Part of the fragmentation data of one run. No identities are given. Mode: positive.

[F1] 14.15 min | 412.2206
S (over 50%) at m/z 356.1448.
M (10 to 50%) at m/z 369.2479, 355.1600, 313.1969.
W (up to 10%) at m/z 357.2382.

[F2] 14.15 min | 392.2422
S (over 50%) at m/z 308.1960.
M (10 to 50%) at m/z 392.2479, 374.2444, 307.1848, 306.1816, 290.1825.
W (up to 10%) at m/z 289.1783, 224.1404, 207.1131.

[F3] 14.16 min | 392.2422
S (over 50%) at m/z 374.3021.
M (10 to 50%) at m/z 308.2334, 307.2204, 290.2024.
W (up to 10%) at m/z 309.2243, 306.1943, 289.2032.

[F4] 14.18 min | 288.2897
S (over 50%) at m/z 271.2034, 270.2795, 106.0377.
M (10 to 50%) at m/z 253.1851, 233.2082, 227.1849, 215.1656, 167.2178, 87.9993.
W (up to 10%) at m/z 260.3174, 247.0722, 245.1547, 232.1506, 228.2399, 207.0800, 203.0835, 201.2202, 189.9988, 187.1272, 149.1057.

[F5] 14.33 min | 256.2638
S (over 50%) at m/z 239.2068, 238.2668.
M (10 to 50%) at m/z 228.2484, 221.2320, 203.2137, 199.0873, 197.2007, 196.1446.
W (up to 10%) at m/z 215.0227, 210.2192, 159.1437, 156.1142, 141.1515, 103.8984, 98.0294, 81.0965, 74.0808.

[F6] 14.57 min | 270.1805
S (over 50%) at m/z 253.2347, 252.2174, 235.2338.
M (10 to 50%) at m/z 234.2967, 217.2240, 212.0149, 207.0134, 171.1949, 169.1160.
W (up to 10%) at m/z 256.1414, 238.2149, 228.2821, 225.2283, 214.1341, 210.1895, 209.1222, 172.2070, 157.0097, 136.8960, 128.8400, 111.1246.

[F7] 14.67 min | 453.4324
S (over 50%) at m/z 228.1991, 227.1780, 226.2850.
M (10 to 50%) at m/z 437.3904, 436.2752, 435.3330, 393.2462, 372.1507, 371.2635, 312.2648.
W (up to 10%) at m/z 421.3776, 411.2529, 409.3944, 407.4559, 395.4590, 391.1094, 369.2377, 368.1626, 366.9709, 365.2456, 305.2796, 198.0208.

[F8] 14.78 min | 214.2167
S (over 50%) at m/z 197.1510, 196.2444, 114.0706, 87.9644.
M (10 to 50%) at m/z 182.1787, 161.1812, 158.0523, 144.1306, 102.0243, 99.9960, 74.0054.
W (up to 10%) at m/z 183.1616, 179.1684, 172.0029, 171.1892, 145.1018, 126.0154, 108.0795, 101.0215, 98.9409, 95.0071, 86.1217, 85.1143.

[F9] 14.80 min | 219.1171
S (over 50%) at m/z 141.0557, 91.0368.
M (10 to 50%) at m/z 201.1045, 191.0062, 177.1535, 175.0845, 163.1536, 149.0256, 145.1591.
W (up to 10%) at m/z 178.0269, 176.1162, 164.0824, 161.1240, 147.0049.

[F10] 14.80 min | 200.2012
S (over 50%) at m/z 200.2012.
W (up to 10%) at m/z 102.0912.

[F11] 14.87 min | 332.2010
S (over 50%) at m/z 254.2116, 246.9713, 128.9533.
M (10 to 50%) at m/z 288.2437, 279.2295, 231.7966, 173.9238, 171.9621.

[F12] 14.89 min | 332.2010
S (over 50%) at m/z 315.2649, 314.3134.
M (10 to 50%) at m/z 297.1426, 296.3015, 288.2474, 287.2131, 286.2041, 274.2383, 273.1118, 255.1065, 248.1931, 246.9933, 193.0601, 149.0373, 135.1711.
W (up to 10%) at m/z 318.1764, 291.2716, 290.3015, 279.2638, 272.0879, 268.8863, 259.2428, 256.0470, 253.9259, 245.1417, 225.0063, 213.1573, 189.1040, 188.1044, 183.2231, 170.1248, 137.9992, 107.0279, 99.0944.

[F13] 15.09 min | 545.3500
S (over 50%) at m/z 527.4680.
M (10 to 50%) at m/z 536.9887, 528.3555, 509.8966, 487.4282, 486.2061, 485.1746, 483.1030, 476.4508, 463.3358, 460.3041, 459.5178, 457.0318, 449.6509, 443.4314, 415.3788, 406.1774, 405.2078, 319.9190, 290.2697, 284.2726, 282.2710, 266.1544, 184.1257.
W (up to 10%) at m/z 488.4405, 483.8784, 437.5298, 434.3482, 421.5078, 395.3164, 371.3478, 351.1810, 313.2841, 263.1774, 248.1764, 133.1180.

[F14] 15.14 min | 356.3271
S (over 50%) at m/z 320.2987.
M (10 to 50%) at m/z 339.3576, 227.0845.
W (up to 10%) at m/z 321.2180, 271.1636.

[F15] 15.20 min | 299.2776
S (over 50%) at m/z 282.2470.
M (10 to 50%) at m/z 281.3186, 264.2216.
W (up to 10%) at m/z 246.1983, 221.1237, 220.1407.

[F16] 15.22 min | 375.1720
S (over 50%) at m/z 375.1723, 319.1095.
M (10 to 50%) at m/z 263.0470.

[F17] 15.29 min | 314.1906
S (over 50%) at m/z 297.2300, 296.3176.
M (10 to 50%) at m/z 219.1331.
W (up to 10%) at m/z 287.2414, 286.2554, 256.1735, 229.1551.

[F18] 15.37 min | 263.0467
S (over 50%) at m/z 245.2495.
W (up to 10%) at m/z 175.1168, 163.1710, 151.1705, 149.1625, 137.1586, 135.1179, 123.0422, 121.1158.

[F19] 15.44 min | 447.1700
S (over 50%) at m/z 391.1071, 335.0446, 161.0364.
M (10 to 50%) at m/z 447.1695, 179.0469.
W (up to 10%) at m/z 259.0136.

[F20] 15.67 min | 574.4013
S (over 50%) at m/z 487.3297, 389.3606.
M (10 to 50%) at m/z 566.4291, 557.3478, 556.3652, 529.4176, 433.3507, 292.1929, 261.1147.
W (up to 10%) at m/z 565.6494, 555.3799, 538.7642, 532.3699, 515.4120, 511.3569, 490.5067, 488.2809, 461.4086, 447.3429, 431.2238, 424.3643, 387.1794, 358.2118, 331.3071, 322.9841, 295.1654, 205.0709.

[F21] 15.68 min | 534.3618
S (over 50%) at m/z 489.3041, 433.2411, 377.1787.
M (10 to 50%) at m/z 534.3604, 432.2383, 376.1757.
W (up to 10%) at m/z 488.2994, 375.1723.

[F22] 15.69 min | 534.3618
S (over 50%) at m/z 489.3307.
M (10 to 50%) at m/z 488.2860, 433.2346.
W (up to 10%) at m/z 432.2777.

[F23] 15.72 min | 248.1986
S (over 50%) at m/z 248.1960.
M (10 to 50%) at m/z 231.2515, 230.1300, 207.0539, 206.2589, 192.0853, 178.1790, 177.1893, 164.1490, 135.0862, 95.1073.
W (up to 10%) at m/z 239.1909, 232.1633, 225.0340, 213.2069, 193.1938, 190.0985, 189.1042, 183.0469, 170.1297, 167.1033, 165.1790, 163.1217, 162.1105, 158.8882, 152.1575, 151.1183, 149.0956, 136.1187, 124.0850, 122.0726, 121.1080, 110.9110, 96.9637, 96.0785.

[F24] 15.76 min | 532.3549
S (over 50%) at m/z 432.2384, 376.1760.
M (10 to 50%) at m/z 488.3016, 431.2352, 375.1729.

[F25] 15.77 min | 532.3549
S (over 50%) at m/z 488.3832.
M (10 to 50%) at m/z 487.4162, 432.3198.
W (up to 10%) at m/z 431.3424.

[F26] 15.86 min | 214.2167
S (over 50%) at m/z 197.2258, 158.0646, 102.0249.
M (10 to 50%) at m/z 196.2256, 156.1773, 130.1279.
W (up to 10%) at m/z 179.1609, 172.1394, 168.1545, 149.1712, 128.1279.

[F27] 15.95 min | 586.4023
S (over 50%) at m/z 569.4960, 568.4085.
M (10 to 50%) at m/z 551.3808, 541.7720, 530.3511, 527.1998, 526.2227, 505.2386, 502.3617, 501.3807, 495.3358, 475.4952, 433.3443, 431.4259, 314.2135, 265.0168, 252.2009, 132.9909.
W (up to 10%) at m/z 576.2561, 559.9923, 556.9184, 542.9993, 529.4454, 523.2781, 487.2920, 481.3255, 466.9242, 459.2169, 455.5585, 406.3250, 395.3137, 305.2930, 294.3498, 293.1691, 197.0593, 171.1013.

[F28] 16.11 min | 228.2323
S (over 50%) at m/z 211.1004, 210.1949.
M (10 to 50%) at m/z 193.2260, 192.1723, 128.0624.
W (up to 10%) at m/z 191.1812, 186.1884, 171.1221, 168.0689, 130.0648, 115.0441.

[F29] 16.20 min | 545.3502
S (over 50%) at m/z 184.0735.
M (10 to 50%) at m/z 185.0771, 104.1069.
W (up to 10%) at m/z 527.3318, 128.9536, 105.1101.

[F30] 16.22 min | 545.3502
S (over 50%) at m/z 485.2085.
M (10 to 50%) at m/z 528.3608, 527.4156, 183.9852.
W (up to 10%) at m/z 460.1934, 459.3586, 441.3232, 185.0279, 167.8825.

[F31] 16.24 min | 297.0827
S (over 50%) at m/z 281.1031, 279.2517.
M (10 to 50%) at m/z 280.2650, 219.1295.
W (up to 10%) at m/z 261.2253, 181.0903.

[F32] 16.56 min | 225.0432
S (over 50%) at m/z 209.0526, 207.0777.
M (10 to 50%) at m/z 207.8960, 196.9738, 191.2032, 189.1878.
W (up to 10%) at m/z 211.0178, 183.0745, 182.1473, 168.8331, 155.0467, 151.1004, 147.9245, 147.1093, 141.0623, 124.0235, 123.0482, 109.0587, 97.0180.

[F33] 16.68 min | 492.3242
S (over 50%) at m/z 475.3729.
M (10 to 50%) at m/z 474.3876, 447.3563.
W (up to 10%) at m/z 484.1234, 392.8009, 380.3578, 229.8235, 195.0661.

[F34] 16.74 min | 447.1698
S (over 50%) at m/z 391.1407, 335.1421.
M (10 to 50%) at m/z 430.9857, 429.4442, 289.2127, 279.1046, 271.2645, 259.0600, 215.2097.
W (up to 10%) at m/z 392.2000, 307.1405, 223.0717, 159.0925, 141.1682.

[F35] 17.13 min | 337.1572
S (over 50%) at m/z 319.2739.
M (10 to 50%) at m/z 301.3246, 235.1820, 135.1327.
W (up to 10%) at m/z 320.3515, 292.2159, 279.2081, 277.1571, 165.1493, 149.0686, 113.1430.

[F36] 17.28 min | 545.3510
S (over 50%) at m/z 527.3989, 485.2599, 459.3523.
M (10 to 50%) at m/z 529.1064, 528.3739, 518.8854, 510.5641, 501.8354, 487.2745, 486.3301, 473.5733, 466.3743, 461.3640, 460.0413, 447.4590, 445.2773, 441.3148, 420.1493, 392.8328, 363.1197, 354.3972, 343.3074, 339.3419, 208.0137, 184.1830.
W (up to 10%) at m/z 523.6627, 514.3635, 500.8643, 481.2731, 463.1897, 425.4069, 414.2574, 374.4596, 302.2279, 266.1053, 255.1626.

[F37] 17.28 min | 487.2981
S (over 50%) at m/z 375.1726.
M (10 to 50%) at m/z 431.2331, 319.1091.
W (up to 10%) at m/z 164.9223, 146.9808, 128.9531.

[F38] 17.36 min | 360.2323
S (over 50%) at m/z 342.1869, 301.0205, 274.8847.
M (10 to 50%) at m/z 344.1600, 343.1978, 325.1504, 324.2979, 318.1549, 305.2462, 300.1119, 292.0935, 289.2784, 265.0443, 232.1639, 225.2796, 199.0286, 166.1174, 154.1604, 129.1384.
W (up to 10%) at m/z 338.1717, 304.2727, 292.9129, 286.1784, 271.9653, 245.1155, 236.1856, 231.0766, 209.1609, 157.1008, 149.0318, 107.1172, 98.8860.

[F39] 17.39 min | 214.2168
S (over 50%) at m/z 197.2331, 196.0596, 157.9762.
M (10 to 50%) at m/z 186.1796, 173.1766, 172.1297, 171.0162, 161.0718, 156.8188, 156.0424, 155.1754, 145.1660, 139.1020, 123.0167, 114.0418.
W (up to 10%) at m/z 199.1928, 112.0827, 97.1083, 96.0186, 86.1163, 85.0901.

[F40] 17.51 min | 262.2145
S (over 50%) at m/z 245.1755, 244.1640.
M (10 to 50%) at m/z 234.2583, 230.2059, 220.0926, 219.0289, 217.1796, 199.0005, 192.2025, 191.1271, 180.1217, 177.1974, 168.0645, 166.1720, 165.1515, 162.1226, 150.0639, 149.1502, 134.1619, 133.0598, 129.0399, 110.9995, 108.9903, 107.0477.
W (up to 10%) at m/z 235.1022, 216.2125, 207.2596, 189.1204, 183.1601, 163.2137, 159.1663, 142.9550, 139.0468, 136.0277, 135.0576, 104.9505.

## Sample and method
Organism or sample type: Homo sapiens
Acquired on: LTQ Orbitrap Velos
Preparation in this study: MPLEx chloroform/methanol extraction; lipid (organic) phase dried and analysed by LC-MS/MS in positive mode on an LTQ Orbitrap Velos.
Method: lipidomics, positive mode
Time: 7 hours
Treatment: mock infection
Material: Calu-3 2B4 cells
Data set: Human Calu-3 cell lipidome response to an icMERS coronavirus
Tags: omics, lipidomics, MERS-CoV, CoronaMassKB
